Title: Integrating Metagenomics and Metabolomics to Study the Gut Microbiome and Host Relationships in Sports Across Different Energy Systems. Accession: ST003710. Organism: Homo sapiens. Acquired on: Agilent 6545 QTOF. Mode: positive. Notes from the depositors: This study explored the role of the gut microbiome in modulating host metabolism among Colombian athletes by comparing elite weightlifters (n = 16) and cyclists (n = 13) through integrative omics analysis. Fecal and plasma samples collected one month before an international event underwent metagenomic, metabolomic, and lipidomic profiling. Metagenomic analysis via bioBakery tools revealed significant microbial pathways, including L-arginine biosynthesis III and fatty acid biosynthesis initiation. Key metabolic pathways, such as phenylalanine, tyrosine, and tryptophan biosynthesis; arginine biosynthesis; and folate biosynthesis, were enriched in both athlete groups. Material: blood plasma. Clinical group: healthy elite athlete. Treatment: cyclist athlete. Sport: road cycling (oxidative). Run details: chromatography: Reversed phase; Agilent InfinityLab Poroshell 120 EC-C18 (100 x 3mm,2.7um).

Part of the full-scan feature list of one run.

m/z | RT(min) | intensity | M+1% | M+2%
170.914 | 19.91 | 1.8e3 | - | -
86.946 | 19.93 | 1.4e3 | - | -
88.942 | 19.95 | 2.0e3 | - | -
167.917 | 19.98 | 1.1e3 | - | -
105.945 | 20.06 | 1.8e3 | - | -
222.112 | 20.10 | 1.7e3 | - | -
90.903 | 20.10 | 1.2e3 | - | -
154.919 | 20.13 | 1.1e3 | - | -
96.961 | 20.14 | 1.5e3 | - | -
119.090 | 20.16 | 1.0e3 | - | -
121.064 | 20.21 | 1.7e3 | - | -
122.054 | 20.21 | 1.4e3 | - | -
76.943 | 20.26 | 1.3e3 | - | -
102.014 | 20.29 | 1.6e3 | - | -
136.909 | 20.33 | 1.4e3 | - | -
112.100 | 20.33 | 1.1e3 | - | -
168.924 | 20.41 | 1.6e3 | - | -
91.948 | 20.43 | 1.4e3 | - | -
72.946 | 20.44 | 6.0e3 | - | -
84.938 | 20.44 | 1.6e3 | - | -
80.993 | 20.47 | 1.5e3 | - | -
98.951 | 20.49 | 1.4e3 | - | -
68.983 | 20.51 | 1.1e3 | - | -
381.298 | 20.54 | 1.1e3 | - | -
222.113 | 20.57 | 1.6e3 | - | -
105.945 | 20.62 | 1.3e3 | - | -
89.950 | 20.62 | 1.2e3 | - | -
100.945 | 20.66 | 1.6e3 | - | -
121.072 | 20.67 | 1.2e3 | - | -
119.089 | 20.72 | 1.8e3 | - | -
114.948 | 20.76 | 1.6e3 | - | -
218.867 | 20.76 | 1.2e3 | - | -
353.267 | 20.79 | 1.1e3 | - | -
96.961 | 20.92 | 1.5e3 | - | -
86.937 | 20.94 | 1.6e3 | - | -
77.039 | 20.94 | 1.2e3 | - | -
161.868 | 20.97 | 1.1e3 | - | -
122.054 | 21.10 | 1.7e3 | - | -
75.936 | 21.15 | 1.1e3 | - | -
100.932 | 21.23 | 1.5e3 | - | -
